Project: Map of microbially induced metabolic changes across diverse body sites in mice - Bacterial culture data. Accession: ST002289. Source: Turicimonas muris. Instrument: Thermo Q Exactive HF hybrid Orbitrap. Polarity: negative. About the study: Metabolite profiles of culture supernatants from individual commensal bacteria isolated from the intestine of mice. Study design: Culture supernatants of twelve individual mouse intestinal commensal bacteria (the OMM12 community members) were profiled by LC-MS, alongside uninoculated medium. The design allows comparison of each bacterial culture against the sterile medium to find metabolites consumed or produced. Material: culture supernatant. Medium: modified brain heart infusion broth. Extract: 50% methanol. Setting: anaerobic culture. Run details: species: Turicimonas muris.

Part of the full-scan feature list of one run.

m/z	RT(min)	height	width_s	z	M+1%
295.066	4.16	3.3e5	8	1	9
126.904	4.17	1.2e6	16	-	-
243.967	4.17	6.4e5	43	-	-
179.055	4.21	8.1e6	15	1	0
89.024	4.21	4.3e6	57	1	3
215.032	4.21	2.9e6	11	1	6
225.061	4.21	2.0e6	15	1	7
269.086	4.21	1.1e6	15	1	10
185.056	4.21	1.1e6	8	1	7
71.014	4.21	9.6e5	16	1	2
161.045	4.21	9.4e5	15	1	6
116.928	4.21	8.8e5	114	-	-
113.024	4.21	8.6e5	15	1	5
143.034	4.21	6.7e5	15	-	-
101.024	4.21	5.7e5	18	1	4
59.013	4.21	5.3e5	14	-	-
180.059	4.21	4.9e5	15	-	-
333.998	4.21	4.9e5	12	1	9
365.118	4.21	4.0e5	6	1	14
119.034	4.21	3.3e5	15	1	3
82.954	4.21	3.1e5	8	-	-
278.980	4.21	2.8e5	12	1	6
131.034	4.21	2.5e5	15	1	5
211.071	4.21	2.2e5	8	1	10
306.967	4.21	2.1e5	12	-	-
188.948	4.21	1.8e5	31	-	-
391.134	4.21	1.2e5	6	1	15
57.975	4.22	2.7e6	8	1	1
157.900	4.22	1.3e6	13	1	1
158.900	4.22	1.5e5	12	1	6
87.008	4.23	1.7e5	18	-	-
178.880	4.24	1.5e6	12	1	2
264.828	4.24	2.9e5	9	-	-
287.835	4.24	2.8e5	5	1	4
171.946	4.24	1.6e5	63	-	-
199.880	4.24	1.3e5	11	-	-
340.186	4.25	3.3e5	9	1	15
351.092	4.25	2.0e5	7	1	12
264.071	4.26	1.1e6	17	1	9
135.970	4.28	2.6e5	17	-	-
309.118	4.29	3.3e5	8	1	13
129.055	4.32	1.2e6	10	1	6
119.976	4.34	9.9e5	10	1	2
302.065	4.34	4.1e5	7	1	11
266.088	4.34	2.2e5	7	1	10
312.094	4.35	3.6e6	7	1	12
134.047	4.35	4.0e5	7	1	4
351.104	4.35	3.0e5	7	1	14
356.120	4.35	1.6e5	7	1	14
409.145	4.37	2.3e5	6	1	13
61.988	4.37	2.1e5	14	-	-
367.104	4.37	1.6e5	15	-	-
229.082	4.38	1.5e6	7	1	10
139.003	4.38	1.8e5	5	1	4
192.033	4.44	1.6e5	5	1	5
135.031	4.45	3.9e6	6	1	5
326.171	4.46	7.2e5	5	1	15
241.118	4.48	1.7e6	4	1	11
194.102	4.50	1.8e5	15	1	6
276.098	4.50	1.5e5	6	1	12
409.244	4.50	1.5e5	8	1	18
146.938	4.52	2.9e5	29	-	-
155.873	4.53	1.3e5	37	-	-
170.056	4.56	1.6e5	9	1	5
190.928	4.57	3.5e5	29	1	3
241.082	4.57	1.3e5	6	1	8
291.097	4.58	1.8e5	5	1	16
241.118	4.60	6.1e6	4	1	12
483.244	4.60	3.6e5	3	1	24
326.134	4.60	3.2e5	4	1	14
309.105	4.60	2.1e5	4	1	12
421.181	4.60	2.1e5	4	1	19
277.095	4.60	1.5e5	4	1	10
304.114	4.62	3.8e5	4	1	11
197.807	4.64	6.7e5	9	-	-
195.810	4.64	5.3e5	9	-	-
199.804	4.64	3.2e5	9	-	-
175.024	4.66	9.2e5	6	1	6
370.160	4.66	1.3e5	4	-	-
84.009	4.67	9.2e5	35	-	-
128.061	4.67	2.0e5	2	-	-
129.019	4.67	1.7e5	5	1	5
128.061	4.68	2.9e5	3	-	-
213.012	4.68	2.8e5	15	-	-
105.989	4.68	2.2e5	79	-	-
288.875	4.68	1.9e5	21	-	-
128.008	4.68	1.9e5	2	1	6
165.018	4.68	1.7e5	13	1	9
469.228	4.68	1.7e5	5	1	22
128.008	4.69	3.0e5	4	1	4
471.265	4.69	2.1e5	7	1	28
290.098	4.70	5.3e5	5	1	9
378.126	4.70	4.1e5	5	1	15
119.976	4.70	2.0e5	16	-	-
213.051	4.70	1.2e5	8	-	-
227.103	4.71	9.8e6	5	1	10
455.213	4.71	2.5e6	4	1	20
356.145	4.71	2.4e6	5	1	17
257.077	4.71	1.9e6	7	1	11
312.119	4.71	2.7e5	5	1	15
187.941	4.71	2.3e5	10	-	-
327.027	4.71	1.7e5	5	1	16
183.113	4.71	1.5e5	5	-	-
128.035	4.72	5.9e7	8	1	0
129.038	4.72	3.2e6	8	1	2
135.970	4.72	2.5e5	22	-	-
268.962	4.72	1.8e5	9	1	11
279.058	4.73	1.3e6	10	1	11
231.930	4.73	9.3e5	11	1	4
227.959	4.73	6.0e5	9	1	6
413.140	4.73	2.1e5	11	-	-
295.032	4.73	1.4e5	10	1	11
357.001	4.73	1.3e5	11	-	-
440.038	4.73	1.3e5	8	1	21
277.082	4.75	1.6e5	5	1	14
128.062	4.76	2.8e5	2	1	7
150.016	4.76	1.6e5	17	-	-
134.047	4.77	4.7e6	5	1	5
407.165	4.77	7.7e5	7	1	16
128.008	4.77	2.5e5	5	-	-
126.904	4.78	8.0e5	45	-	-
308.097	4.79	1.1e7	7	1	12
84.009	4.79	1.1e6	19	1	3
333.998	4.80	2.6e5	12	1	12
316.737	4.80	1.8e5	22	-	-
128.008	4.80	1.5e5	3	-	-
425.239	4.80	1.4e5	5	1	20
196.022	4.81	7.4e5	18	1	6
367.104	4.81	5.0e5	10	1	11
366.107	4.81	1.2e5	9	-	-
119.034	4.82	7.9e5	10	1	4
180.059	4.82	4.7e5	11	1	3
110.975	4.82	1.4e5	7	-	-
179.055	4.83	6.9e6	11	1	0
225.061	4.83	4.6e6	11	1	8
215.032	4.83	2.3e6	12	1	6
264.071	4.83	8.5e5	11	1	9
59.013	4.83	4.7e5	9	-	-
115.920	4.83	2.3e5	4	-	-
290.872	4.83	2.0e5	20	-	-
149.045	4.84	1.3e5	12	-	-
61.988	4.86	4.6e6	17	-	-
242.051	4.86	1.0e6	9	1	6
115.003	4.86	4.0e5	13	-	-
312.155	4.89	4.8e5	7	1	12
115.920	4.89	2.7e5	4	-	-
99.925	4.89	2.4e5	7	-	-
215.066	4.91	7.9e5	7	1	9
171.040	4.94	2.9e5	7	1	5
195.810	4.94	1.5e5	13	-	-
197.807	4.96	2.0e5	12	-	-
305.069	4.96	1.3e5	5	1	12
188.056	4.97	3.4e5	5	1	6
99.925	4.97	2.6e5	14	-	-
271.129	4.97	1.7e5	6	1	11
146.045	4.98	1.4e5	8	1	6
267.072	4.99	1.7e6	6	1	11
312.155	5.00	5.0e5	4	1	14
257.077	5.03	4.3e5	6	1	9
290.113	5.06	3.4e5	4	1	15
157.871	5.06	1.4e5	8	-	-
298.139	5.07	2.7e5	6	1	12
200.067	5.10	1.4e5	6	1	7
170.056	5.10	1.3e5	6	1	5
275.102	5.15	1.9e6	5	1	15
455.165	5.16	4.2e5	3	1	20
146.923	5.16	1.9e5	14	-	-
260.022	5.16	1.3e5	4	-	-
494.260	5.19	1.2e6	5	1	26
257.113	5.20	2.1e5	4	1	12
179.055	5.21	1.2e7	8	1	0
225.060	5.21	7.8e6	8	1	8
259.074	5.21	6.0e6	4	1	11
89.024	5.21	4.6e6	14	1	3
215.032	5.21	3.0e6	10	1	6
161.045	5.21	1.5e6	9	1	6
113.024	5.21	1.5e6	9	1	5
119.034	5.21	1.4e6	8	1	4
439.137	5.21	1.3e6	4	1	17
71.014	5.21	1.1e6	10	1	2
143.034	5.21	1.0e6	9	1	6
59.013	5.21	8.4e5	8	1	1
180.059	5.21	7.7e5	8	1	2
264.071	5.21	7.4e5	15	1	9
269.086	5.21	7.2e5	10	1	9
224.802	5.21	4.0e5	14	-	-
132.867	5.21	3.9e5	26	-	-
131.034	5.21	3.3e5	9	-	-
327.062	5.21	2.6e5	4	1	9
134.864	5.21	2.6e5	23	-	-
149.045	5.21	2.5e5	7	1	6
87.008	5.21	2.5e5	12	-	-
85.029	5.21	1.7e5	5	-	-
134.865	5.21	1.7e5	21	-	-
519.156	5.21	1.5e5	3	1	18
101.024	5.22	1.4e6	11	1	4
128.959	5.23	1.9e5	33	-	-
367.103	5.25	1.3e5	10	1	13
242.077	5.28	5.7e5	9	1	8
298.139	5.28	2.7e5	5	1	11
231.097	5.28	1.7e5	6	1	9
157.871	5.29	3.8e5	19	-	-
157.871	5.29	2.4e5	14	-	-
146.923	5.35	2.1e5	20	-	-
330.103	5.36	7.9e5	84	-	-
192.928	5.36	1.9e5	31	1	3
178.880	5.38	7.8e5	5	-	-
180.878	5.38	3.3e5	5	1	2
112.051	5.40	1.6e5	5	-	-
214.082	5.42	3.4e5	6	1	8
184.072	5.42	1.5e5	6	1	5
395.192	5.43	6.8e5	5	1	17
314.113	5.44	9.3e5	4	1	18
399.150	5.44	9.0e5	4	1	17
379.134	5.44	3.9e5	6	1	14
224.802	5.44	3.1e5	5	-	-
284.087	5.44	2.2e5	6	1	11
199.071	5.45	9.7e6	6	1	9
267.058	5.45	5.3e5	6	1	10
201.051	5.45	3.6e5	6	1	7
262.067	5.45	1.3e5	5	1	8
235.048	5.45	1.2e5	6	1	9
201.821	5.46	2.0e5	2	-	-
178.815	5.48	2.0e5	4	-	-
176.816	5.48	1.6e5	7	-	-
278.997	5.48	1.6e5	3	1	8
270.750	5.48	1.2e5	6	-	-
80.916	5.49	3.6e5	3	-	-
78.919	5.49	3.3e5	6	-	-
201.821	5.49	2.9e5	5	-	-
199.823	5.49	2.1e5	7	-	-
222.764	5.49	1.4e5	4	-	-
243.061	5.50	5.6e5	6	1	8
277.154	5.52	1.5e5	4	1	13
351.092	5.53	2.2e5	6	1	13
61.988	5.55	2.8e5	5	-	-
267.071	5.56	8.3e5	17	1	9
256.093	5.56	3.1e5	5	1	10
57.975	5.56	2.5e5	26	-	-
243.170	5.57	1.4e6	4	1	13
184.072	5.58	1.7e5	5	1	7
298.139	5.58	1.6e5	4	1	13
212.980	5.58	1.3e5	15	-	-
87.008	5.59	2.1e7	17	1	0
197.006	5.59	1.5e6	15	1	7
88.012	5.59	6.8e5	17	1	1
214.082	5.59	3.6e5	5	1	7
274.948	5.59	2.0e5	16	1	7
302.098	5.59	1.9e5	5	1	11
342.238	5.59	1.5e5	6	1	14
372.114	5.60	4.0e5	17	1	12
167.020	5.61	1.8e5	5	1	4
370.160	5.62	6.1e5	4	1	15
128.932	5.63	1.2e5	4	-	-
126.935	5.64	1.9e5	4	-	-
157.871	5.65	4.7e5	29	1	2
87.024	5.65	1.3e5	3	-	-
284.124	5.67	1.8e5	5	1	14
263.139	5.68	2.2e5	3	1	17
86.993	5.68	1.2e5	5	-	-
144.967	5.70	1.3e5	27	-	-
155.873	5.73	1.3e6	45	-	-
154.995	5.73	8.6e5	48	1	4
181.071	5.74	2.1e5	16	-	-
159.869	5.74	1.8e5	45	-	-
229.155	5.80	5.7e6	4	1	11
297.142	5.80	2.0e5	5	1	13
409.217	5.80	1.9e5	4	1	19
339.152	5.80	1.6e5	5	1	13
314.171	5.80	1.5e5	4	1	12
459.317	5.80	1.2e5	3	1	23
356.181	5.82	1.8e5	6	1	14
342.165	5.82	1.5e5	5	1	16
291.097	5.84	5.5e5	4	1	14
416.129	5.84	2.5e5	6	1	15
370.160	5.86	4.1e5	5	1	15
150.041	5.86	4.1e5	4	1	4
270.108	5.87	1.3e5	4	1	11
328.150	5.88	7.4e5	4	1	16
232.938	5.93	2.8e5	35	-	-
134.864	5.93	2.0e5	35	-	-
612.286	5.94	1.5e5	4	-	-
249.134	5.97	6.4e5	5	1	14
441.197	6.00	2.5e5	4	1	18
326.207	6.02	2.0e5	7	1	15
443.176	6.03	1.4e5	6	1	20
277.154	6.04	2.6e5	7	1	13
425.275	6.04	1.9e5	5	1	21
453.197	6.08	1.5e6	4	1	21
146.938	6.08	1.0e6	27	-	-
132.867	6.08	3.2e5	35	-	-
475.179	6.08	1.9e5	4	1	22
134.865	6.08	1.3e5	35	-	-
102.948	6.09	1.9e5	29	1	3
227.139	6.10	1.0e6	5	1	11
356.145	6.11	1.9e5	4	1	17
190.928	6.14	1.5e6	45	-	-
503.285	6.14	1.3e5	5	1	25
168.066	6.19	6.4e5	16	1	7
358.179	6.19	2.1e5	24	-	-
215.139	6.20	5.7e5	4	1	10
282.083	6.21	3.4e5	5	1	10
185.045	6.21	2.8e5	7	1	8
185.056	6.21	1.8e5	5	1	6
261.126	6.22	3.1e5	4	1	10
157.871	6.22	3.1e5	21	-	-
328.150	6.22	1.9e5	4	1	13
157.011	6.25	1.3e5	32	-	-
258.914	6.27	3.1e5	33	-	-
113.007	6.27	1.2e5	6	-	-
263.139	6.28	1.3e5	5	1	15
112.963	6.31	1.4e5	4	-	-
249.807	6.32	2.3e5	27	-	-
290.970	6.32	1.3e5	20	1	7
178.880	6.33	9.1e5	48	-	-
180.878	6.33	4.0e5	40	-	-
91.003	6.36	5.1e5	212	-	-
114.989	6.36	2.5e5	24	-	-
113.007	6.36	1.9e5	3	-	-
112.963	6.36	1.3e5	4	1	4
316.946	6.37	4.2e6	18	1	5
113.988	6.37	6.5e5	24	1	1
394.889	6.37	4.9e5	23	-	-
326.902	6.37	3.5e5	27	1	3
656.882	6.37	2.2e5	8	1	11
384.933	6.38	2.3e6	12	1	6
452.921	6.38	1.5e6	12	1	8
233.103	6.38	1.3e6	5	1	11
520.908	6.38	8.9e5	11	1	9
588.895	6.38	5.5e5	9	1	11
604.869	6.38	3.5e5	13	1	12
354.007	6.38	2.1e5	6	1	16
672.856	6.38	2.0e5	12	-	-
112.963	6.38	1.9e5	7	-	-
489.270	6.38	1.7e5	6	1	26
462.876	6.38	1.3e5	23	-	-
724.869	6.38	1.2e5	7	1	11
248.959	6.41	6.0e6	21	1	4
180.972	6.41	3.7e6	23	1	3
400.907	6.41	7.8e5	21	1	8
468.894	6.41	7.3e5	18	1	8
536.882	6.41	5.3e5	16	-	-
112.985	6.42	3.1e7	24	1	0
332.920	6.42	1.0e6	23	1	6
247.808	6.42	5.3e5	27	1	1
552.856	6.42	1.6e5	20	1	9
113.007	6.46	1.6e5	6	-	-
484.868	6.48	1.8e5	21	-	-
264.933	6.50	8.5e5	23	1	5
229.082	6.53	2.8e5	6	1	8
348.894	6.53	1.7e5	23	-	-
416.881	6.53	1.6e5	21	1	7
225.060	6.57	2.7e5	7	1	8
113.007	6.57	1.5e5	4	-	-
112.963	6.60	1.5e5	5	1	3
213.123	6.61	1.4e5	6	1	11
128.959	6.62	1.3e6	32	-	-
196.946	6.62	2.2e5	25	-	-
398.090	6.62	1.7e5	29	-	-
155.873	6.63	7.6e5	13	-	-
157.871	6.63	3.1e5	13	-	-
157.870	6.63	2.2e5	13	-	-
238.930	6.64	6.2e5	2	-	-
306.918	6.64	4.0e5	2	-	-
240.928	6.64	1.9e5	2	-	-
254.904	6.64	1.6e5	2	-	-
322.891	6.64	1.5e5	2	-	-
374.905	6.64	1.5e5	2	-	-
224.802	6.64	1.4e5	12	-	-
180.899	6.65	2.3e5	19	-	-
205.839	6.66	2.8e5	8	-	-
207.836	6.66	2.5e5	8	-	-
118.930	6.66	2.2e5	17	-	-
261.123	6.66	1.3e5	5	-	-
197.807	6.67	6.5e6	7	-	-
195.810	6.67	5.1e6	7	-	-
199.804	6.67	3.1e6	7	1	2
96.922	6.70	1.8e6	11	-	-
150.886	6.70	1.4e6	10	-	-
108.901	6.70	1.2e6	10	-	-
270.797	6.70	8.8e5	10	-	-
201.801	6.70	6.6e5	7	1	2
208.844	6.70	5.9e5	10	-	-
154.880	6.70	4.8e5	10	-	-
212.838	6.70	3.9e5	9	-	-
193.815	6.70	2.9e5	5	-	-
272.794	6.70	2.6e5	10	-	-
342.732	6.70	2.4e5	8	-	-
226.815	6.70	2.2e5	8	-	-
168.857	6.70	2.1e5	8	-	-
166.860	6.70	2.1e5	9	-	-
198.807	6.70	1.5e5	5	-	-
92.928	6.71	1.7e7	11	-	-
160.841	6.71	1.6e7	8	-	-
162.838	6.71	1.6e7	8	1	2
94.925	6.71	1.1e7	11	-	-
152.883	6.71	1.4e6	9	-	-
158.846	6.71	1.0e6	8	-	-
266.802	6.71	8.4e5	10	-	-
210.841	6.71	7.7e5	10	-	-
